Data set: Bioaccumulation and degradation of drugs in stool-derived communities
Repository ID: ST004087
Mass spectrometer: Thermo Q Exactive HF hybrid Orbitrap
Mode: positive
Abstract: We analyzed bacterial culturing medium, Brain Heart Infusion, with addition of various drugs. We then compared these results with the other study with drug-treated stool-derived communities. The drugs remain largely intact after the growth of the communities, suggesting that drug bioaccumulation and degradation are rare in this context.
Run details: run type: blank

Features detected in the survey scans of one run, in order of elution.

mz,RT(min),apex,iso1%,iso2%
330.9158,3.01,7.6e4,-,-
125.9725,3.01,6.6e4,-,-
293.9073,3.01,6.2e4,-,-
174.9568,3.01,4.7e4,-,-
306.8933,3.01,4.7e4,-,-
289.8893,3.01,4.1e4,-,-
132.0912,3.01,3.1e4,-,-
204.1342,3.01,2.0e5,-,-
98.5943,3.01,1.6e5,-,-
327.6825,3.01,9.1e4,-,-
338.5130,3.01,8.8e4,-,-
238.9073,3.01,7.2e4,-,-
98.0716,3.01,5.3e4,-,-
270.1198,3.01,5.2e4,-,-
536.1650,3.01,5.0e4,-,-
196.1532,3.01,4.9e4,-,-
211.9463,3.01,4.8e4,-,-
245.2335,3.01,4.5e4,-,-
507.2660,3.02,3.4e5,63,-
276.1556,3.02,1.8e5,-,-
275.1715,3.02,6.6e4,-,-
214.0673,3.02,6.0e4,-,-
194.0812,3.02,5.8e4,-,-
377.1304,3.02,5.4e4,-,-
271.1042,3.02,4.8e4,-,-
138.0550,3.02,4.5e4,-,-
251.1661,3.02,4.3e4,-,-
315.8891,3.02,4.2e4,-,-
98.0967,3.02,3.1e4,-,-
303.1776,3.03,1.4e5,-,-
262.1511,3.03,1.3e5,-,-
333.1771,3.03,1.1e5,-,-
277.1395,3.03,6.9e4,-,-
397.2557,3.03,6.2e4,-,-
253.1799,3.03,5.7e4,-,-
201.6448,3.03,5.4e4,-,-
179.1431,3.03,5.0e4,-,-
263.1610,3.03,4.1e4,-,-
235.1537,3.03,4.0e4,-,-
134.0602,3.03,3.9e4,-,-
447.3469,3.03,3.1e4,-,-
137.1073,3.03,3.0e4,-,-
234.1447,3.03,1.7e5,-,-
262.1397,3.03,1.7e5,-,-
198.1767,3.03,1.3e5,-,-
261.1559,3.03,1.2e5,-,-
290.1457,3.03,1.1e5,-,-
132.1293,3.03,7.4e4,-,-
289.1619,3.03,7.0e4,-,-
179.0637,3.03,5.3e4,-,-
156.1384,3.03,4.4e4,-,-
148.0968,3.03,4.3e4,-,-
107.9671,3.03,3.9e4,-,-
112.0395,3.03,3.6e4,-,-
309.1656,3.04,1.7e5,-,-
214.0351,3.04,1.4e5,-,-
218.1863,3.04,1.3e5,-,-
259.1708,3.04,1.2e5,-,-
223.0748,3.04,1.2e5,-,-
132.1079,3.04,9.9e4,-,-
291.9068,3.04,9.4e4,-,-
404.2138,3.04,8.1e4,-,-
517.3344,3.04,7.3e4,-,-
238.1551,3.04,5.1e4,-,-
404.2275,3.04,5.1e4,-,-
354.9320,3.04,4.3e4,-,-
185.0967,3.04,4.2e4,-,-
196.1869,3.04,4.0e4,-,-
140.0707,3.04,3.7e4,-,-
198.2361,3.04,3.2e4,-,-
129.1387,3.05,4.5e5,-,-
112.1123,3.05,1.6e5,-,-
236.9983,3.05,1.4e5,-,-
591.2938,3.05,8.7e4,-,-
147.1622,3.05,5.9e4,-,-
231.2180,3.05,5.8e4,-,-
330.0082,3.05,4.2e4,-,-
153.0658,3.05,3.4e4,-,-
325.1476,3.05,3.3e4,-,-
232.1138,3.05,2.8e4,-,-
181.9883,3.05,1.3e5,-,-
349.1719,3.05,7.5e4,-,-
105.0743,3.05,5.6e4,-,-
293.1356,3.05,5.3e4,-,-
186.0161,3.05,4.1e4,-,-
198.1335,3.05,4.1e4,-,-
227.1388,3.05,4.1e4,-,-
174.0550,3.05,3.7e4,-,-
199.1694,3.05,3.4e4,-,-
214.0850,3.06,6.6e5,-,-
316.1874,3.06,5.9e5,36,-
214.0703,3.06,1.4e5,-,-
163.1299,3.06,1.3e5,-,-
491.7879,3.06,9.2e4,42,-
494.8121,3.06,6.5e4,-,-
170.0273,3.06,5.7e4,-,-
196.1559,3.06,5.4e4,-,-
238.1653,3.06,4.4e4,-,-
284.1717,3.07,7.4e5,15,-
86.0605,3.07,6.4e5,-,-
259.6272,3.07,8.2e4,-,-
156.5927,3.07,6.9e4,-,-
317.1905,3.07,4.7e4,-,-
373.1775,3.07,3.6e4,-,-
363.1718,3.07,3.5e4,-,-
179.1276,3.07,3.4e4,-,-
181.1224,3.07,3.2e4,-,-
226.0824,3.08,1.0e5,-,-
485.9732,3.08,9.7e4,67,-
380.2165,3.08,9.5e4,-,-
142.5896,3.08,6.3e4,-,-
140.9618,3.08,6.2e4,-,-
126.0744,3.08,5.3e4,-,-
374.2512,3.08,4.1e4,-,-
142.9385,3.08,1.8e5,-,-
261.9081,3.08,8.6e4,-,-
313.8794,3.08,7.9e4,-,-
118.0807,3.08,6.0e4,-,-
211.0617,3.08,5.3e4,-,-
255.1341,3.08,3.8e4,-,-
199.1439,3.08,3.0e4,-,-
104.0709,3.09,9.2e5,-,-
234.9472,3.09,2.5e5,-,-
312.1777,3.09,9.0e4,-,-
346.2449,3.09,6.5e4,-,-
291.8975,3.09,6.2e4,-,-
273.6482,3.09,6.1e4,-,-
303.2138,3.10,2.8e5,-,-
166.1136,3.10,1.6e5,-,-
132.0961,3.10,1.1e5,-,-
322.1749,3.10,9.6e4,-,-
152.1106,3.10,9.1e4,-,-
266.6581,3.10,8.8e4,-,-
201.6323,3.10,5.0e4,-,-
340.7196,3.10,3.5e4,-,-
275.2077,3.10,3.8e5,-,-
214.0311,3.10,1.8e5,-,-
412.2305,3.10,5.1e4,-,-
143.1068,3.10,4.5e4,-,-
291.3080,3.10,4.5e4,-,-
174.1277,3.10,4.0e4,-,-
187.6290,3.10,4.0e4,-,-
169.1222,3.10,3.8e4,-,-
79.0088,3.10,3.0e4,-,-
196.1184,3.11,7.0e4,-,-
160.1808,3.11,6.7e4,-,-
224.0118,3.11,5.7e4,-,-
183.1016,3.11,4.5e4,-,-
177.1486,3.11,4.3e4,-,-
296.9654,3.12,6.1e4,-,-
134.0602,3.12,4.1e4,-,-
171.1379,3.12,4.1e4,-,-
433.3314,3.12,3.0e4,-,-
151.0353,3.12,4.4e5,13,20
261.9174,3.12,1.2e5,-,-
220.6401,3.12,1.1e5,-,-
110.0090,3.12,9.6e4,-,-
110.0203,3.12,7.0e4,-,-
77.0395,3.13,2.1e5,-,-
380.8869,3.13,5.1e4,-,-
147.1622,3.13,5.0e4,-,-
216.1581,3.13,4.3e4,-,-
209.0921,3.13,3.1e4,-,-
104.0709,3.14,8.6e5,-,-
380.2349,3.14,4.3e5,50,-
444.2642,3.14,1.0e5,-,-
357.6933,3.14,6.5e4,-,-
219.1570,3.14,4.0e4,-,-
169.0859,3.14,3.9e4,-,-
188.1070,3.14,3.3e4,-,-
426.2228,3.14,9.4e5,46,-
284.4843,3.14,2.8e5,57,-
355.8762,3.14,1.1e5,-,-
475.2655,3.14,1.0e5,60,-
128.0194,3.14,9.0e4,-,-
308.2179,3.14,8.1e4,-,-
282.9105,3.14,5.3e4,-,-
302.9160,3.14,4.7e4,-,-
163.1411,3.14,4.3e4,-,-
232.1136,3.14,3.5e4,-,-
61.0402,3.15,5.6e5,-,-
260.8053,3.15,5.6e5,37,-
305.8995,3.15,1.1e5,-,-
132.1079,3.15,1.0e5,-,-
142.9621,3.15,7.9e4,-,-
314.8496,3.15,7.0e4,-,-
169.0459,3.15,6.2e4,-,-
276.8967,3.15,6.0e4,-,-
712.8933,3.15,4.2e4,-,-
107.0606,3.15,3.4e4,-,-
86.1116,3.15,3.2e4,-,-
60.0449,3.16,1.0e6,-,-
88.1125,3.16,5.8e5,-,-
77.0395,3.16,2.1e5,-,-
287.8888,3.16,2.0e5,-,-
132.1059,3.16,1.9e5,-,-
401.6952,3.16,6.3e4,-,-
211.9406,3.16,6.2e4,-,-
98.5123,3.16,6.1e4,-,-
268.1041,3.16,5.5e4,-,-
